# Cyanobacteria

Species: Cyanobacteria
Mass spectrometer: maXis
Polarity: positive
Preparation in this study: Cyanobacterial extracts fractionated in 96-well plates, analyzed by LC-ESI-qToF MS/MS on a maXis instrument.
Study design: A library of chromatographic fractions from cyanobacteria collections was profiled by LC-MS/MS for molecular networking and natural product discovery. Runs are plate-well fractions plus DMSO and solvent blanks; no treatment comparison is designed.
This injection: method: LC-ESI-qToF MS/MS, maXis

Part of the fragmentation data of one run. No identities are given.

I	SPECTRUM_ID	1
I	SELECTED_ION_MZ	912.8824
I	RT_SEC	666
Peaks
216.9125:11.4
226.9495:27.7
269.2222:9.2
430.9085:16.0
456.3196:13.7
480.5501:24.9
481.5563:11.4
494.5688:100.0
495.5674:45.1
496.5643:18.0

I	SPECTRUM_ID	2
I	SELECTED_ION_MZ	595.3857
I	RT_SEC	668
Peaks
184.8880:12.4
226.9519:28.4
252.8709:13.2
282.3131:16.4
362.9171:16.2
419.2293:12.6
430.9143:13.9
525.2898:37.3
593.3666:12.6
595.3768:100.0

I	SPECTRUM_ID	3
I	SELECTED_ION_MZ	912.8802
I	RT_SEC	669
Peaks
154.0863:8.9
200.9502:8.6
226.9469:13.4
265.9585:15.3
480.5427:11.6
494.5638:100.0
495.5692:36.4
496.5821:16.8
628.8526:9.4
910.6357:10.9

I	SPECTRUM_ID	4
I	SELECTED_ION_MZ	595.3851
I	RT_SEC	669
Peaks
184.8894:72.6
300.2038:54.9
331.1656:51.0
339.1123:50.0
362.9234:79.4
417.4342:51.0
525.2856:100.0
526.2903:76.5
593.3581:52.0
593.4525:54.9

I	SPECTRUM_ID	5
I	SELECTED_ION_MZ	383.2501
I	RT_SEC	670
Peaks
130.9635:5.5
189.0704:6.2
205.0815:6.5
259.1436:9.1
261.1467:9.6
315.2087:22.5
342.2194:100.0
343.2243:23.6
344.2174:57.7
345.2207:10.0

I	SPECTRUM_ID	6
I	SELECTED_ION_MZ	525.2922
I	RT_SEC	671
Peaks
209.1210:9.6
320.8672:17.7
456.3124:9.1
490.3126:9.1
505.3041:9.2
518.8290:9.6
522.5911:58.6
523.2932:13.0
523.6017:27.7
525.2892:100.0

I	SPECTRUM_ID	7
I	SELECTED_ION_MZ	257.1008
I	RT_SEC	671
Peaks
186.8786:7.8
189.0902:11.2
201.1199:9.9
214.1164:24.6
215.1237:13.6
235.7997:8.2
239.1398:13.1
255.0437:9.3
255.1550:8.2
257.0988:100.0

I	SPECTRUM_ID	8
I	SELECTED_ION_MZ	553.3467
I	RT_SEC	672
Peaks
226.9522:3.5
431.3549:3.7
441.2141:13.1
442.2203:5.1
497.2775:100.0
498.2792:56.5
499.2834:6.6
550.6252:13.3
551.3519:33.6
551.6321:7.1

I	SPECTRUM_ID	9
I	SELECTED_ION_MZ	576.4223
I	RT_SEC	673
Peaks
251.0458:28.5
307.1087:48.3
363.1692:100.0
364.1753:20.9
419.2383:15.5
475.2956:90.7
476.2994:18.7
477.3063:16.3
520.3511:63.2
521.3534:49.4

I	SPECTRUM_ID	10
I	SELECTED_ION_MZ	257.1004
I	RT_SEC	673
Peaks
120.9874:7.6
139.0719:6.1
159.0877:8.6
190.8999:9.6
192.1394:7.9
214.1194:20.7
215.1215:7.4
239.1473:12.8
241.2777:8.8
257.0975:100.0

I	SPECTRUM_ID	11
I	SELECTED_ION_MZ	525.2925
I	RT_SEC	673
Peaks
254.2943:14.0
312.3255:28.0
320.8558:13.2
333.2122:10.2
340.3456:15.4
455.3083:23.0
522.3080:11.4
522.5959:30.9
523.5980:19.4
525.2860:100.0

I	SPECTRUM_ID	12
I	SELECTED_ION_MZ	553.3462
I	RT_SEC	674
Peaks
265.9541:3.4
441.2137:11.3
482.2674:4.8
497.2785:100.0
498.2822:24.8
499.2861:7.1
550.6259:5.3
551.3521:31.2
551.6284:7.6
551.8323:5.0

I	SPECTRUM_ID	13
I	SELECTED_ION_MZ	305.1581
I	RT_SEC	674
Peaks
96.0430:3.2
129.9893:3.8
181.2196:3.1
211.7894:3.2
238.9556:3.4
265.8847:3.5
267.2203:3.1
303.1096:6.2
303.1249:6.3
305.1569:100.0

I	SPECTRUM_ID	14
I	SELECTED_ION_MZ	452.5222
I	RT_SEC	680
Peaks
216.9268:8.9
230.2404:8.7
254.2820:8.7
259.2797:10.2
384.1943:10.0
393.2156:9.4
413.2572:8.9
449.4952:9.2
450.2896:12.4
452.5172:100.0

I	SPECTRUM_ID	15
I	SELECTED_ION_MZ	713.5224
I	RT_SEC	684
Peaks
153.0531:11.5
185.0710:11.7
208.1436:13.3
226.9540:19.1
358.1419:11.5
432.9061:11.2
494.5649:13.7
522.5870:24.0
711.4189:19.1
713.5141:100.0

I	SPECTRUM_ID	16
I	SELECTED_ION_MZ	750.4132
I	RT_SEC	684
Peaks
226.9464:10.8
494.5543:10.4
683.4247:11.9
693.3477:7.7
696.3573:9.0
709.3741:100.0
710.3831:34.1
711.3785:51.3
712.3763:32.9
746.8417:13.4

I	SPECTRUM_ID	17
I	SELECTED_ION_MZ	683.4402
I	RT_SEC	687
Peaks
158.9597:8.8
226.9508:7.6
345.0917:5.8
430.9099:7.2
494.5651:95.5
495.5672:41.1
496.5808:7.2
613.3480:5.2
679.8916:5.2
683.4334:100.0

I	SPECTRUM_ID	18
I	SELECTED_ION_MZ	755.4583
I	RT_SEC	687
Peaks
389.1960:8.3
469.9306:10.8
695.3547:29.2
709.3806:10.4
710.3817:39.3
711.3798:100.0
712.3788:70.0
713.3775:24.9
752.5112:11.8
755.4541:29.2

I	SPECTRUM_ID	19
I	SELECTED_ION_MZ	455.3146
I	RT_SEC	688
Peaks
228.2719:9.9
289.0992:9.1
316.1601:13.0
419.7394:8.9
452.5166:93.5
453.2340:15.9
453.2887:8.9
453.5188:71.0
453.7769:8.9
455.3119:100.0

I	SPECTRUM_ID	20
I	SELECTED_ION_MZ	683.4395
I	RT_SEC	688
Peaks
189.1684:5.2
227.9563:4.8
430.8896:4.5
494.5607:100.0
495.5687:23.4
513.2407:5.0
613.3295:6.2
679.4883:6.3
681.4195:4.5
683.4321:64.9

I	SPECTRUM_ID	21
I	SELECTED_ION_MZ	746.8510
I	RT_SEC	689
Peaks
226.9479:4.0
653.3166:3.8
693.3533:3.6
709.3788:100.0
709.4751:3.1
710.3844:30.1
711.3757:14.3
746.8443:8.9

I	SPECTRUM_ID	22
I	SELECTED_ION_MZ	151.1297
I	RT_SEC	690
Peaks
96.0586:14.6
104.0484:13.3
120.0782:13.3
121.0839:11.0
122.0561:11.3
134.0943:49.1
135.1029:100.0
136.1041:12.1
148.1102:11.0
151.1268:65.2

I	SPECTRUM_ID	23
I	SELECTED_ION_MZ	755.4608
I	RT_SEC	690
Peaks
226.9466:9.5
694.3602:8.9
695.3473:10.2
696.3472:8.7
709.3810:8.7
710.3781:51.4
711.3788:100.0
712.3826:81.1
713.3864:16.7
755.4560:12.8

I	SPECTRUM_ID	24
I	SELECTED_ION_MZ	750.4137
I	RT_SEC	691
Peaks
693.3495:3.3
709.3802:100.0
710.3824:41.0
711.3795:48.5
712.3812:21.9
713.3824:4.3
750.4057:3.1

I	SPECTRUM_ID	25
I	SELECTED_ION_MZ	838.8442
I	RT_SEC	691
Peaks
158.9686:13.2
226.9511:100.0
265.9601:13.4
362.9236:24.2
430.9145:18.6
498.8954:15.2
566.8909:16.3
636.8679:9.2
702.8654:23.1
771.4868:11.7

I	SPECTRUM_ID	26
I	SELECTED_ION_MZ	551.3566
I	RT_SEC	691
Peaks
122.0956:9.6
158.9598:19.6
226.9488:10.7
237.0548:8.7
262.1235:9.3
481.2557:18.0
492.5370:10.3
548.5645:11.0
549.5752:16.6
551.3547:100.0

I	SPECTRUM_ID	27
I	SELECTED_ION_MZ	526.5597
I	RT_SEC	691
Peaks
226.9500:40.3
254.2794:19.8
268.2916:17.8
282.3073:15.6
312.3231:41.7
313.3231:23.9
340.3552:44.5
523.5985:17.6
524.3299:17.0
526.5522:100.0

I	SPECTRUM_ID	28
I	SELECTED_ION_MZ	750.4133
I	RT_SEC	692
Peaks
693.3475:7.0
694.3494:3.4
709.3790:100.0
710.3823:42.1
711.3795:50.8
712.3812:18.5
750.4069:3.3

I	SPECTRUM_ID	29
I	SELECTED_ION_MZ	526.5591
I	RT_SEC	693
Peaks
226.9491:24.7
270.3105:22.4
294.3159:24.0
312.3203:47.1
340.3566:39.0
388.8543:23.4
389.8480:22.7
523.5986:42.2
524.5953:34.1
526.5528:100.0

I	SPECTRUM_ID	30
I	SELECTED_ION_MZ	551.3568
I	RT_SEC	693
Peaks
226.9485:8.5
265.9559:12.2
281.9380:14.5
481.2630:33.7
481.8004:9.3
508.5374:13.7
548.5772:20.2
548.8699:8.3
549.3171:12.1
551.3517:100.0

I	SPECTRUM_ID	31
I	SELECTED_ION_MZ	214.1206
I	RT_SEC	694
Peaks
148.9806:32.7
151.0527:35.5
183.0919:47.7
184.0927:64.5
195.1190:38.3
214.1189:100.0

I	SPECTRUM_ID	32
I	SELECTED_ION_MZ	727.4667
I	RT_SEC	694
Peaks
203.9067:53.0
221.0466:50.0
359.1705:52.0
377.1681:53.0
645.2647:50.0
685.4313:90.0
686.4164:57.0
686.4757:57.0
725.4318:100.0
725.4651:67.0

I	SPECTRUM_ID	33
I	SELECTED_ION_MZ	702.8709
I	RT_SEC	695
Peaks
147.1154:18.2
158.9621:64.7
226.9497:100.0
294.9349:18.8
345.1587:29.4
362.9221:50.9
430.9118:92.9
498.9037:31.6
509.5897:15.8
698.9811:18.6

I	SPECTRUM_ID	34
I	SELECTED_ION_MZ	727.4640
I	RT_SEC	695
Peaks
158.9597:9.5
226.9528:13.7
270.9766:9.8
371.0345:8.3
446.1649:8.1
685.4304:12.7
686.4396:15.2
725.3718:10.6
725.5223:13.0
727.4549:100.0

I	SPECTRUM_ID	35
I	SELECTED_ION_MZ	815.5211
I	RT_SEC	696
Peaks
161.0535:31.4
226.9477:100.0
449.1169:33.4
537.9086:32.0
569.0581:37.9
709.3721:31.4
717.3456:30.7
746.4042:39.2
751.5225:32.0
813.4514:40.5

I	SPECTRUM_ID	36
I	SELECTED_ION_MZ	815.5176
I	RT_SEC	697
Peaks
158.9607:16.1
226.9458:30.3
251.2585:12.4
320.8624:10.5
336.9344:13.4
339.2324:12.4
563.4837:10.5
568.0712:11.3
811.7607:13.8
815.5068:100.0

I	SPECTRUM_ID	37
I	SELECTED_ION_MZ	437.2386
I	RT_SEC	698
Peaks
199.7782:6.5
320.8555:7.5
337.1359:5.8
372.9741:6.5
381.4241:5.9
406.3622:6.8
428.5105:5.8
434.2801:10.6
435.3647:6.8
437.2336:100.0

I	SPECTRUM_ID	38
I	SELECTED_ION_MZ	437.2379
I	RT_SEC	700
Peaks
158.9622:4.9
173.0845:4.7
184.8870:6.5
226.9489:5.1
305.1595:4.7
320.8741:5.2
372.1720:6.2
434.7139:5.5
435.1869:4.9
437.2360:100.0

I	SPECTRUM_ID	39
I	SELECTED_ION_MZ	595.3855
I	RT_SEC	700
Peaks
177.0796:6.5
191.0071:6.2
226.9530:13.4
268.2980:6.6
430.9019:6.9
456.8477:6.7
469.2314:7.5
551.5823:7.4
593.7076:6.2
595.3798:100.0

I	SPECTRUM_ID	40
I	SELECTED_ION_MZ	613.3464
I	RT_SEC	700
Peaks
135.0040:59.8
163.1119:81.6
226.9468:57.4
252.8807:64.4
269.9926:59.8
273.1282:59.8
284.0406:64.4
343.9867:57.4
611.3393:90.8
611.4370:100.0

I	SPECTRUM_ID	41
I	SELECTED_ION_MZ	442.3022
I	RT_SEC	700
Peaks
123.0430:22.2
129.9869:26.9
240.0519:20.7
383.3593:21.7
406.7203:26.9
425.3120:20.3
439.2281:26.4
439.4991:92.5
440.5055:42.5
442.2970:100.0

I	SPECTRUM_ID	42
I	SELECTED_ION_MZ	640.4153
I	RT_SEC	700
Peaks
133.1189:18.0
139.0719:14.4
304.9753:22.4
401.9338:16.9
452.5102:32.1
492.5456:15.0
567.3150:16.3
569.3085:27.7
570.3174:31.6
640.4065:100.0

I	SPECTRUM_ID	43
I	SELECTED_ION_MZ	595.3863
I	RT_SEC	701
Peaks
215.0927:5.7
226.9513:17.2
282.3153:6.5
282.9518:5.7
339.2014:6.5
362.9283:18.3
430.9117:6.1
524.8591:6.7
525.2849:10.8
595.3811:100.0

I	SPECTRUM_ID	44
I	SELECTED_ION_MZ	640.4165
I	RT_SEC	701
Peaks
108.0781:15.1
331.1595:13.5
331.1848:14.6
437.1455:14.6
452.5101:22.8
460.9138:13.5
627.4084:14.8
637.4002:17.8
638.4307:13.7
640.4144:100.0

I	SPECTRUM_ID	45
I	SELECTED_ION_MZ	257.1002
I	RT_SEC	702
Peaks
137.8682:6.0
184.0977:6.7
187.0612:5.1
192.1450:6.0
214.1178:23.6
226.1511:7.2
237.1773:6.7
255.1139:5.3
255.1855:6.7
257.0993:100.0

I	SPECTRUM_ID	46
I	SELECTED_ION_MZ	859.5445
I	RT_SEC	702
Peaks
158.9604:21.2
197.9655:8.8
226.9490:27.8
265.9568:12.0
270.9715:10.8
320.8706:9.3
362.9210:13.6
401.9455:10.1
529.0300:9.9
859.5363:100.0

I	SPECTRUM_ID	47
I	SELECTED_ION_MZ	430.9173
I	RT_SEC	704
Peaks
158.9612:15.0
172.1171:3.2
226.9503:100.0
227.9498:9.2
312.1566:3.7
320.8580:4.0
362.9206:4.1
415.2587:5.1
429.1684:3.9
429.3187:26.2

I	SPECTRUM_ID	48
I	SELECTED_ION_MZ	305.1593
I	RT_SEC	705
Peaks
98.9041:3.8
119.0796:3.5
170.9755:4.2
225.1140:3.9
236.0296:4.1
249.1790:4.1
303.1062:7.1
303.1343:7.6
303.1797:6.1
305.1582:100.0

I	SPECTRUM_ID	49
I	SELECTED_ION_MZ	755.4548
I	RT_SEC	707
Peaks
694.3375:4.2
695.3495:10.0
696.3532:3.4
709.3765:3.5
710.3849:45.6
711.3801:100.0
712.3831:70.3
713.3851:22.1
714.3869:4.9
755.4510:5.1

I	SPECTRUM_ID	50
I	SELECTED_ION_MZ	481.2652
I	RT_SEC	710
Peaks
186.0880:5.1
240.2680:4.9
349.1856:5.6
395.1278:5.1
438.4636:7.2
441.2950:7.3
442.3022:6.6
478.2398:6.3
479.2348:8.6
481.2629:100.0

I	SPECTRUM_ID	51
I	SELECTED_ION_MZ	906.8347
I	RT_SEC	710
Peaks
226.9503:100.0
362.9228:21.5
430.9054:17.1
494.5670:15.3
498.9055:19.9
634.8774:40.0
702.8649:21.9
770.8503:21.1
903.5635:45.9
904.5621:28.0

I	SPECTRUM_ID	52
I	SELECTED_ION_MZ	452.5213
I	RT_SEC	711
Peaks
212.2358:4.8
242.2876:5.1
327.2954:4.5
388.8509:4.5
391.2330:4.8
393.2219:5.0
413.2564:5.5
415.2996:4.4
449.1980:8.3
452.5175:100.0

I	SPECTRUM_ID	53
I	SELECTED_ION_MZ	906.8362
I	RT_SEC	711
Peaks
158.9600:22.8
226.9492:100.0
362.9248:64.2
494.5652:37.0
498.9004:19.0
539.2633:20.1
634.8708:38.3
702.8676:17.3
903.5670:32.8
904.5739:24.2

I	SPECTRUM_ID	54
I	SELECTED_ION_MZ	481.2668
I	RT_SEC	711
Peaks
180.9572:6.0
186.0828:5.3
243.2329:5.5
289.1559:6.0
392.2138:6.0
441.2917:15.6
446.4875:6.2
479.3316:7.5
479.3883:5.8
481.2612:100.0

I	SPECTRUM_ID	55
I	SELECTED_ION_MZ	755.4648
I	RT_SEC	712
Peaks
226.9498:12.3
353.1544:5.8
362.9238:5.8
695.3472:7.3
696.3418:7.4
710.3841:52.2
711.3785:100.0
712.3794:71.2
713.3898:26.3
714.3934:7.0

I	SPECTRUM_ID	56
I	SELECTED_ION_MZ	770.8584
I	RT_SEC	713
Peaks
158.9613:38.6
226.9508:100.0
227.9559:14.6
294.9389:15.0
362.9257:29.9
430.9164:30.9
498.8997:39.9
566.8936:21.7
634.8835:23.4
767.5629:12.5

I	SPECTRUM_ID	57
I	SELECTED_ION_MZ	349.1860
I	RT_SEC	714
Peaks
129.9849:4.8
172.1148:4.5
213.0079:4.7
287.9895:4.3
325.9466:5.2
335.0138:3.9
347.1462:9.8
347.1935:8.6
347.2621:4.5
349.1829:100.0

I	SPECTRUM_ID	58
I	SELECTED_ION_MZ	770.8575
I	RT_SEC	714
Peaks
158.9619:36.0
226.9501:100.0
294.9394:10.8
362.9206:26.9
430.9155:30.7
494.5718:11.3
498.8993:30.4
500.9112:9.1
566.8912:31.2
634.8674:12.2

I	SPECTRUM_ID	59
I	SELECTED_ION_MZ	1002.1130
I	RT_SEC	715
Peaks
158.9620:12.1
226.9505:27.0
294.9356:17.2
494.5658:100.0
495.5671:37.7
496.5691:10.4
508.5340:10.2
524.8244:12.0
566.8861:10.0
731.6302:9.4

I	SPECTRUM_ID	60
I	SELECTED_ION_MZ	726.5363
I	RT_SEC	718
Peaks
119.0846:100.0
158.9596:41.0
226.9488:67.2
336.9341:41.0
430.9026:47.5
657.3577:99.2
681.4697:71.3
682.4727:78.7
685.4299:80.3
686.4423:42.6

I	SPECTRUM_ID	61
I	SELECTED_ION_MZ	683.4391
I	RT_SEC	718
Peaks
158.9690:5.3
226.9479:13.5
265.9612:7.1
494.5613:73.5
495.5625:31.3
600.4261:5.3
601.3238:5.4
613.3356:9.7
667.1656:4.7
683.4304:100.0

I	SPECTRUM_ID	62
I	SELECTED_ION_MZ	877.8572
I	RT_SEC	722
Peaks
217.1038:100.0
217.1317:25.9
226.9498:42.6
265.9640:21.6
347.2094:12.9
430.9076:15.4
566.8978:12.7
579.3530:12.3
605.9051:13.3
685.4342:13.9

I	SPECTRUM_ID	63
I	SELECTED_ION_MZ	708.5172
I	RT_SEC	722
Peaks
439.2027:31.0
440.2095:12.2
495.2650:98.8
496.2654:47.3
551.3276:84.7
552.3287:23.1
607.3877:25.4
663.4550:100.0
664.4546:35.4
708.5123:76.1

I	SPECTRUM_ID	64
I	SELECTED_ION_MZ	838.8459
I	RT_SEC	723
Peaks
158.9639:20.5
173.0778:91.4
226.9499:100.0
362.9246:33.5
430.9096:34.1
566.8904:38.5
634.8785:18.0
702.8699:21.8
770.8485:21.5
772.4989:19.2

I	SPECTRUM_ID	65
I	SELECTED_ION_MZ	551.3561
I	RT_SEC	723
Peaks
254.2843:14.7
268.2984:8.1
378.3687:11.1
481.2602:13.5
482.2569:8.7
485.2762:8.2
508.5439:80.2
509.5435:33.9
510.5455:9.6
551.3530:100.0

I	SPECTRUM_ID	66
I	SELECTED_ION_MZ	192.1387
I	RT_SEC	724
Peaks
91.0526:16.2
91.0669:7.7
109.0715:5.6
119.0499:51.0
120.0501:9.8
157.0958:5.3
175.1305:7.4
192.1355:100.0

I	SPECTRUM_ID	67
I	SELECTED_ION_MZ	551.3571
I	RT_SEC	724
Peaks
232.0861:8.3
256.2661:11.7
378.3799:9.2
427.7170:8.7
481.2590:19.7
482.2670:10.7
483.2595:9.8
508.5408:55.8
509.5527:26.2
551.3511:100.0

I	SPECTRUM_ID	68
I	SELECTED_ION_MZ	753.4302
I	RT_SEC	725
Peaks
94.0648:20.9
265.9701:7.6
419.2570:9.7
685.4329:100.0
686.4355:42.9
687.4490:16.4
709.3887:11.3
711.3733:16.3
712.3856:9.2
751.4971:8.3

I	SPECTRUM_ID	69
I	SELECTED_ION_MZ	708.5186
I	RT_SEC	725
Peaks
439.2024:23.3
495.2646:100.0
496.2685:30.2
551.3258:48.1
552.3298:19.5
607.3882:20.8
608.3915:9.1
663.4524:79.2
664.4531:29.0
708.5099:89.2

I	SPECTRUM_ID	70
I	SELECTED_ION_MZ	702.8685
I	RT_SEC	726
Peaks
158.9604:21.2
192.1364:14.6
226.9495:71.5
362.9236:18.4
430.9109:72.9
439.1990:21.7
495.2661:100.0
551.3290:57.8
607.3835:33.7
663.4512:70.9

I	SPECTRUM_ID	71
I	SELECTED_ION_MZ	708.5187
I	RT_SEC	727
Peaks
439.2015:20.3
495.2641:100.0
496.2664:26.8
551.3264:59.4
552.3307:18.6
607.3881:16.8
608.3893:8.8
663.4525:67.8
664.4553:28.4
708.5100:82.6

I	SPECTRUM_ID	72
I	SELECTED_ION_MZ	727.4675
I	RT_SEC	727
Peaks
685.4352:100.0
686.4375:42.3
687.4403:12.5

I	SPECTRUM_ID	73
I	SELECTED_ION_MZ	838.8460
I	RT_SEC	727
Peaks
158.9636:12.8
173.0771:100.0
174.0804:20.7
226.9509:56.5
265.9586:11.4
430.9142:26.4
566.8841:37.7
685.4416:10.3
702.8624:25.9
772.4805:22.4

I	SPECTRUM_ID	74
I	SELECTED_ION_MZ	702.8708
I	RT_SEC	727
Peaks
158.9620:28.1
226.9487:84.7
362.9256:24.5
430.9135:61.5
439.2020:34.3
495.2635:100.0
498.8968:32.0
551.3268:57.3
607.3864:35.1
663.4511:88.9

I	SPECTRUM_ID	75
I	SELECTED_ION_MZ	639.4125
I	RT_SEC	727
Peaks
129.9869:6.3
155.0715:5.6
160.0984:7.2
226.9522:8.5
265.2777:6.1
364.9844:6.0
401.9455:6.4
552.7747:6.8
636.3909:11.3
639.4042:100.0

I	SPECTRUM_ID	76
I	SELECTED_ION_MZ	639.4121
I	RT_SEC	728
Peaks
226.9510:10.2
265.9588:9.2
370.1859:9.2
385.1659:7.6
499.9234:8.2
569.3192:10.8
637.3391:12.4
637.3912:11.6
637.5488:11.4
639.4070:100.0

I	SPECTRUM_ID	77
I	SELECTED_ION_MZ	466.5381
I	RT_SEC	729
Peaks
158.9660:6.9
226.9487:15.8
265.9604:13.6
352.1111:7.6
360.7195:6.9
424.1841:8.8
463.2859:12.9
463.7729:21.8
464.2962:9.0
466.5313:100.0

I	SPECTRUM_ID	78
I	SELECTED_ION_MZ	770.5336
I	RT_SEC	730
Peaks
108.0792:100.0
226.9503:97.6
362.9262:23.2
430.9111:37.7
498.8934:16.4
566.8805:39.1
634.8759:21.6
702.8541:17.2
704.6164:29.8
770.5229:15.6

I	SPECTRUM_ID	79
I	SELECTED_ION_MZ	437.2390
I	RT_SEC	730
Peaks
184.8892:5.0
269.1355:4.9
273.0976:6.1
297.1282:5.1
371.1615:5.4
393.1148:6.4
402.7547:5.7
435.1315:5.1
435.2127:6.7
437.2329:100.0

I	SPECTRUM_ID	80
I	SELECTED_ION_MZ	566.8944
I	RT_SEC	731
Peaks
158.9626:43.9
226.9489:95.2
265.9626:13.2
282.3129:22.9
294.9359:37.3
362.9228:100.0
430.9116:49.3
564.6068:17.0
565.3263:21.0
565.3848:14.8

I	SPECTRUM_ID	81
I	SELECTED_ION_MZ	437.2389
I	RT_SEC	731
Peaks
103.0376:5.4
123.0761:4.6
252.8751:4.8
253.1243:6.2
320.8570:9.6
333.2156:5.0
434.2936:4.7
435.2142:4.7
435.2411:7.4
437.2334:100.0

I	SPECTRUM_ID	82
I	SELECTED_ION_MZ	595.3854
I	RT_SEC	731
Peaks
158.9629:13.2
257.9285:8.2
282.3176:13.1
492.5419:10.9
525.2859:22.9
538.5919:8.5
558.5599:10.6
593.3506:8.2
593.5004:8.4
595.3779:100.0

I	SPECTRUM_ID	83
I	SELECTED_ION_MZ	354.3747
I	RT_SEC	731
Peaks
102.0882:5.3
112.1231:5.3
172.1195:5.5
218.9214:5.6
226.9718:7.3
267.2849:7.0
285.0140:6.7
295.0502:6.2
311.1934:6.3
354.3699:100.0

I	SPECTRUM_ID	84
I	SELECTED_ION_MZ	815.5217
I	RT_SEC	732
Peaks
150.1260:100.0
151.0456:17.7
151.1239:21.5
165.0059:19.6
218.0535:18.9
226.9479:63.1
437.2362:18.1
707.6795:20.0
811.7086:25.0
811.7582:17.7

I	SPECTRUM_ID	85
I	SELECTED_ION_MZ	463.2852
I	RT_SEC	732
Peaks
158.9602:13.3
211.1175:9.5
226.9494:18.0
228.9461:9.5
289.2398:8.1
393.2103:14.6
394.2012:12.8
425.2379:8.1
455.7612:7.6
463.2807:100.0

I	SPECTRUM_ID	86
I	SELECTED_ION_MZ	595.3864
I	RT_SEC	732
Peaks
158.9685:6.9
163.1428:5.9
226.9496:16.4
256.9520:6.3
282.3163:9.0
362.9283:8.8
525.2882:24.8
526.2827:6.7
539.6033:6.7
595.3830:100.0

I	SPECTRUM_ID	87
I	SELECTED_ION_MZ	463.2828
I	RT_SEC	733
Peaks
158.9641:32.3
226.9484:100.0
242.2817:47.8
243.9413:29.2
294.9362:31.1
393.2068:49.7
395.1324:31.1
430.9055:43.5
460.3022:31.1
461.3015:67.7

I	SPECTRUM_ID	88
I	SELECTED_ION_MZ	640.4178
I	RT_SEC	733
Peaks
165.1573:13.6
228.9468:13.6
232.9818:16.9
281.9954:14.4
331.1924:14.7
453.5472:23.1
569.3168:19.2
598.9045:14.2
638.6712:16.4
640.4083:100.0

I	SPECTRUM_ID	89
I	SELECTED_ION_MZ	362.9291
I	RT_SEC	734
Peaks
158.9624:100.0
226.9502:83.7
227.9522:10.0
295.2043:7.6
296.6869:8.3
318.1454:6.5
360.7307:8.7
361.1028:13.6
361.1424:14.0
361.2361:13.5

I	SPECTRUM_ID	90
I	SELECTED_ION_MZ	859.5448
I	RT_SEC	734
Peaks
216.9206:8.3
226.9509:13.5
243.9438:15.1
259.1159:8.8
291.1897:8.0
441.2937:12.1
525.8575:8.8
526.3597:9.2
857.4803:11.1
859.5413:100.0

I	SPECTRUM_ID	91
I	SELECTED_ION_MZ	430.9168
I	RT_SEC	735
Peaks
158.9642:24.4
226.9508:100.0
227.9528:8.1
239.1684:4.0
251.8854:4.0
408.2161:4.2
415.2504:6.4
429.1711:11.7
429.2545:7.3
429.3153:13.3

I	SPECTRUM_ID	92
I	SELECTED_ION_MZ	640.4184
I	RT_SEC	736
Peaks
108.0821:19.1
122.0981:14.3
226.9469:17.1
381.2628:14.1
452.5198:24.9
569.3154:30.7
570.3154:17.1
636.5959:14.6
638.3848:18.3
640.4117:100.0

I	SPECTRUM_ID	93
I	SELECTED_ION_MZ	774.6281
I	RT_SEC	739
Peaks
158.9606:27.6
226.9503:82.9
430.9163:22.1
498.8990:26.5
704.6096:23.2
706.6306:38.3
707.6353:21.0
708.6393:14.9
771.4893:100.0
772.4884:84.7

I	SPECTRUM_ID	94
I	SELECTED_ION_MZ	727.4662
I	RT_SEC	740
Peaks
192.1390:6.0
215.1279:5.7
226.9449:10.2
253.0713:5.7
311.2997:5.9
316.1612:6.5
685.4326:43.1
686.4377:18.0
725.4415:6.5
727.4587:100.0

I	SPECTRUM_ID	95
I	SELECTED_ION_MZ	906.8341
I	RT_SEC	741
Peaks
158.9630:18.2
226.9488:100.0
294.9326:18.9
430.9084:17.7
494.5652:25.9
634.8624:18.5
702.8677:16.3
770.8457:15.2
903.5551:42.0
904.5651:16.8

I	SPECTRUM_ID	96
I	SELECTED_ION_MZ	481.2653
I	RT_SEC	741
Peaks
107.9767:4.9
175.0120:4.5
270.2808:4.9
271.1421:4.6
413.2494:5.1
441.2981:13.4
442.3014:8.7
478.2816:4.6
479.2548:6.9
481.2610:100.0

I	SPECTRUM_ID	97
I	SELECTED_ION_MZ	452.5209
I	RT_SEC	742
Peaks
218.1214:8.2
228.2581:11.9
242.2899:10.8
254.2850:10.6
261.1192:8.2
305.1514:8.8
363.7844:9.5
375.1310:9.9
406.1951:9.9
452.5169:100.0

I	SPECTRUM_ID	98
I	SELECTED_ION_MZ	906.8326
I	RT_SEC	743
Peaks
158.9623:13.2
226.9487:100.0
294.9325:17.9
362.9258:31.1
430.9045:18.6
494.5630:25.9
634.8824:13.2
770.8466:24.4
903.5601:28.1
904.5646:25.6

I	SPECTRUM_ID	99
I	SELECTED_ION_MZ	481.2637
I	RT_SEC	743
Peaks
191.0348:6.4
281.8980:5.6
307.1169:5.6
334.1432:6.2
441.2954:10.4
442.2975:6.9
478.7788:16.7
479.5360:5.4
479.7278:5.8
481.2632:100.0

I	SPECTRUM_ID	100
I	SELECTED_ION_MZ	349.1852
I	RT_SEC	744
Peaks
77.9787:4.6
122.0890:4.1
175.0909:4.2
189.0866:4.1
279.1511:3.8
306.1653:3.9
347.1273:4.5
347.1633:5.2
347.2616:5.8
349.1806:100.0
